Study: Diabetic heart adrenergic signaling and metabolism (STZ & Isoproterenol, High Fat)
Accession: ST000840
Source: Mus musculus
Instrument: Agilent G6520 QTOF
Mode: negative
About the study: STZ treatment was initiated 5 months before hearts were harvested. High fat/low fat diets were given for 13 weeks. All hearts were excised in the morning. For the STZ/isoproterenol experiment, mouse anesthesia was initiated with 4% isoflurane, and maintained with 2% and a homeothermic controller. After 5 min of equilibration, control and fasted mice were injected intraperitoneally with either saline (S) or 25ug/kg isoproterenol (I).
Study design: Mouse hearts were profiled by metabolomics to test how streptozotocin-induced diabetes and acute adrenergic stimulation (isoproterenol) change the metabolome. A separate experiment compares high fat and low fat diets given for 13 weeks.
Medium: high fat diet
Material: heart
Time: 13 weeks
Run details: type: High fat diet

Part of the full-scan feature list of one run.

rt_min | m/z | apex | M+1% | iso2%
2.28 | 709.914 | 5.7e3 | - | -
2.31 | 682.563 | 1.0e5 | 50 | 52
2.31 | 658.544 | 3.3e4 | - | -
2.31 | 119.027 | 1.6e4 | 10 | -
2.31 | 134.885 | 7.0e3 | 12 | 39
2.33 | 955.937 | 4.4e5 | 19 | 33
2.33 | 656.526 | 9.6e4 | 43 | -
2.33 | 614.503 | 2.6e4 | 41 | 39
2.33 | 982.955 | 2.0e4 | 23 | 5
2.33 | 642.532 | 1.5e4 | 44 | 38
2.33 | 659.539 | 1.3e4 | 28 | -
2.34 | 679.490 | 2.5e4 | - | -
2.34 | 441.112 | 2.3e4 | 34 | 43
2.34 | 681.492 | 1.8e4 | - | -
2.34 | 640.517 | 8.6e3 | - | -
2.34 | 1017.184 | 7.0e3 | 70 | 49
2.34 | 1015.187 | 5.3e3 | 91 | -
2.34 | 211.066 | 5.2e3 | - | -
2.36 | 264.146 | 3.7e4 | 17 | -
2.36 | 355.093 | 1.6e4 | 20 | 42
2.38 | 558.308 | 1.5e5 | - | -
2.38 | 530.280 | 1.2e5 | 27 | 35
2.38 | 313.083 | 7.9e4 | 15 | 38
2.38 | 277.107 | 3.2e4 | 15 | 8
2.38 | 514.283 | 6.9e3 | - | -
2.39 | 552.289 | 4.3e4 | 33 | -
2.39 | 121.032 | 2.7e4 | - | -
2.39 | 528.286 | 2.6e4 | 29 | -
2.39 | 598.293 | 1.2e4 | - | -
2.39 | 1122.635 | 8.8e3 | 102 | 54
2.39 | 327.216 | 7.3e3 | 22 | -
2.39 | 1051.611 | 5.4e3 | 44 | -
2.39 | 646.583 | 5.3e3 | - | -
2.41 | 578.321 | 2.6e5 | - | -
2.41 | 626.321 | 2.6e5 | 35 | -
2.41 | 580.333 | 2.2e5 | 29 | -
2.41 | 766.509 | 9.3e4 | 50 | 13
2.41 | 504.288 | 3.7e4 | 32 | -
2.41 | 433.216 | 2.9e4 | 22 | -
2.41 | 506.302 | 2.8e4 | 37 | -
2.41 | 481.216 | 1.8e4 | 31 | -
2.41 | 457.215 | 1.3e4 | 29 | -
2.41 | 297.228 | 1.3e4 | 18 | -
2.41 | 1101.660 | 1.1e4 | 61 | -
2.41 | 303.217 | 9.6e3 | 22 | -
2.41 | 152.985 | 8.6e3 | - | -
2.41 | 459.230 | 8.5e3 | - | -
2.41 | 461.246 | 8.3e3 | 35 | -
2.41 | 1073.631 | 8.0e3 | 60 | 100
2.41 | 483.230 | 7.2e3 | 50 | -
2.41 | 542.303 | 6.2e3 | 33 | 43
2.41 | 518.300 | 6.0e3 | - | -
2.41 | 1126.654 | 5.4e3 | - | -
2.41 | 550.291 | 5.4e3 | 49 | -
2.41 | 574.292 | 5.3e3 | - | -
2.41 | 976.537 | 5.3e3 | 59 | 64
2.41 | 1150.667 | 5.2e3 | - | -
2.43 | 554.322 | 4.9e5 | 28 | -
2.43 | 790.509 | 7.4e4 | 51 | 23
2.43 | 774.514 | 4.6e4 | 48 | 17
2.43 | 435.231 | 3.4e4 | 29 | -
2.43 | 538.328 | 1.8e4 | 29 | -
2.43 | 283.249 | 1.6e4 | 24 | -
2.43 | 494.303 | 1.4e4 | - | -
2.43 | 1103.677 | 8.1e3 | 57 | -
2.43 | 1049.627 | 7.9e3 | - | -
2.44 | 582.353 | 6.5e5 | 30 | -
2.44 | 556.304 | 1.3e5 | 27 | -
2.44 | 508.319 | 8.8e4 | 29 | 5
2.44 | 480.288 | 7.4e4 | 27 | 6
2.44 | 409.217 | 5.3e4 | 22 | 4
2.44 | 1077.662 | 2.1e4 | 56 | 34
2.44 | 463.262 | 1.9e4 | - | -
2.44 | 568.337 | 1.2e4 | 30 | -
2.44 | 1105.698 | 1.2e4 | 61 | 23
2.44 | 464.272 | 1.0e4 | 31 | -
2.44 | 540.316 | 8.1e3 | 32 | -
2.44 | 904.534 | 7.2e3 | 41 | 16
2.44 | 958.576 | 6.5e3 | 51 | -
2.44 | 496.261 | 5.9e3 | - | -
2.44 | 930.548 | 5.2e3 | 48 | -
2.46 | 584.338 | 1.4e5 | 28 | 6
2.46 | 437.247 | 7.7e4 | 23 | 5
2.46 | 560.308 | 4.5e4 | 27 | 7
2.46 | 932.564 | 1.7e4 | 49 | 16
2.46 | 522.334 | 1.5e4 | 32 | 10
2.46 | 1053.625 | 9.6e3 | 60 | 48
2.46 | 1081.653 | 8.9e3 | 62 | 40
2.46 | 946.579 | 7.5e3 | 51 | 23
2.46 | 180.008 | 5.6e3 | 15 | -
2.46 | 492.287 | 5.2e3 | 23 | -
2.46 | 241.070 | 5.2e3 | - | -
2.48 | 559.311 | 4.2e4 | - | -
2.48 | 960.594 | 1.3e4 | 49 | 18
2.48 | 134.038 | 5.9e3 | - | -
2.48 | 277.045 | 5.7e3 | - | -
2.49 | 634.356 | 6.9e3 | 45 | -
2.49 | 618.317 | 6.4e3 | 35 | -
2.53 | 111.012 | 3.8e4 | 6 | -
2.74 | 279.024 | 6.2e4 | 12 | 34
2.74 | 489.256 | 7.5e3 | 32 | -
2.77 | 243.048 | 4.4e4 | - | -
2.81 | 582.213 | 2.0e4 | 33 | 46
2.84 | 1071.505 | 7.4e3 | 59 | 45
2.84 | 546.237 | 5.9e3 | 26 | -
2.86 | 327.216 | 3.8e4 | 24 | -
2.86 | 1049.525 | 3.6e4 | 63 | 43
2.86 | 528.283 | 2.1e4 | 28 | -
2.86 | 329.231 | 5.9e3 | 29 | -
2.87 | 524.257 | 9.0e5 | 32 | 17
2.87 | 473.261 | 5.1e3 | - | -
2.89 | 1025.526 | 1.8e4 | 64 | 40
2.89 | 303.217 | 1.4e4 | 22 | -
2.89 | 522.240 | 5.8e3 | 38 | -
2.91 | 421.208 | 6.9e5 | 22 | 7
2.91 | 500.257 | 2.6e5 | 27 | 9
2.92 | 462.278 | 6.8e4 | 28 | -
2.92 | 1003.541 | 1.2e4 | 52 | -
2.92 | 1001.527 | 8.3e3 | 65 | -
2.94 | 460.262 | 9.6e3 | 27 | -
2.96 | 1005.556 | 1.5e4 | 55 | 28
2.96 | 121.021 | 5.6e3 | - | -
2.96 | 977.528 | 5.3e3 | 64 | -
2.97 | 368.959 | 2.4e4 | 9 | -
2.97 | 281.233 | 1.6e4 | 21 | -
2.97 | 981.555 | 9.3e3 | 49 | -
2.97 | 504.286 | 7.9e3 | 28 | -
2.97 | 979.540 | 6.6e3 | - | -
2.99 | 478.273 | 2.5e5 | 24 | -
2.99 | 476.257 | 1.3e5 | 25 | -
2.99 | 436.263 | 1.1e5 | 24 | 4
3.01 | 959.573 | 1.3e4 | 51 | -
3.01 | 957.558 | 9.6e3 | 51 | -
3.01 | 196.026 | 8.0e3 | 8 | -
3.02 | 464.293 | 5.8e4 | - | -
3.02 | 917.564 | 5.3e3 | 47 | 21
3.04 | 480.288 | 5.7e5 | 25 | 4
3.04 | 293.164 | 2.0e4 | 15 | -
3.06 | 452.258 | 1.4e5 | 24 | 4
3.06 | 283.249 | 2.2e4 | 21 | 3
3.06 | 961.587 | 1.6e4 | 48 | -
3.06 | 933.559 | 7.7e3 | 53 | 21
3.09 | 309.158 | 6.3e3 | 20 | -
3.11 | 538.242 | 1.3e4 | 28 | -
3.16 | 265.133 | 4.2e4 | 15 | 6
3.16 | 339.182 | 3.3e4 | 23 | 7
3.16 | 540.245 | 6.2e3 | 30 | 16
3.17 | 465.286 | 6.6e4 | 32 | 11
3.19 | 163.050 | 7.2e3 | - | -
3.21 | 134.038 | 1.0e4 | - | -
3.22 | 325.167 | 1.2e5 | 21 | 7
3.24 | 207.126 | 1.1e4 | 15 | -
3.27 | 183.001 | 5.9e3 | 23 | 7
3.27 | 207.057 | 5.4e3 | - | -
3.29 | 980.983 | 2.6e4 | - | -
3.31 | 311.152 | 1.4e5 | 19 | 7
3.31 | 309.129 | 1.1e4 | - | -
3.37 | 390.249 | 2.1e4 | 26 | 10
3.39 | 297.137 | 4.7e4 | 20 | 7
3.40 | 388.233 | 1.4e4 | 24 | -
3.45 | 817.470 | 7.3e3 | 57 | -
3.47 | 979.980 | 1.1e5 | - | -
3.47 | 386.218 | 1.4e4 | 25 | -
3.49 | 362.218 | 8.2e3 | - | -
3.49 | 242.064 | 6.6e3 | - | -
3.50 | 405.137 | 6.7e3 | 33 | -
3.55 | 888.540 | 2.9e4 | 58 | 56
3.59 | 355.246 | 6.4e4 | 26 | -
3.59 | 814.502 | 5.2e3 | - | -
3.60 | 865.504 | 1.6e4 | - | -
3.62 | 357.262 | 4.4e4 | 27 | -
3.64 | 793.481 | 7.4e3 | 53 | -
3.65 | 864.501 | 2.9e4 | - | -
3.65 | 359.277 | 1.6e4 | 29 | -
3.67 | 1156.752 | 7.1e3 | 80 | -
3.70 | 327.216 | 2.9e6 | 26 | -
3.72 | 329.232 | 1.3e6 | 24 | -
3.72 | 331.248 | 8.4e5 | 25 | -
3.72 | 507.274 | 2.4e4 | 33 | -
3.72 | 363.193 | 2.3e4 | 26 | -
3.72 | 365.199 | 1.3e4 | - | -
3.74 | 130.078 | 1.1e5 | 8 | -
3.74 | 333.260 | 7.4e4 | 22 | -
3.74 | 509.288 | 9.1e3 | 34 | -
3.75 | 325.200 | 1.1e4 | 32 | -
3.75 | 1158.764 | 5.5e3 | 65 | -
3.80 | 367.215 | 6.5e3 | - | -
3.85 | 335.278 | 1.7e4 | 26 | -
3.87 | 769.475 | 3.3e4 | 48 | -
3.87 | 1132.753 | 1.0e4 | 79 | 56
3.89 | 303.217 | 3.6e6 | 22 | -
3.89 | 305.232 | 7.6e5 | 20 | -
3.89 | 259.229 | 9.0e3 | - | -
3.92 | 307.249 | 7.5e5 | 22 | -
3.92 | 485.288 | 5.7e3 | - | -
3.94 | 483.275 | 3.2e4 | 30 | -
3.95 | 309.264 | 5.3e5 | 21 | -
3.95 | 339.192 | 1.9e4 | 25 | 46
3.98 | 301.202 | 5.2e4 | 27 | -
3.98 | 295.248 | 5.1e4 | 23 | -
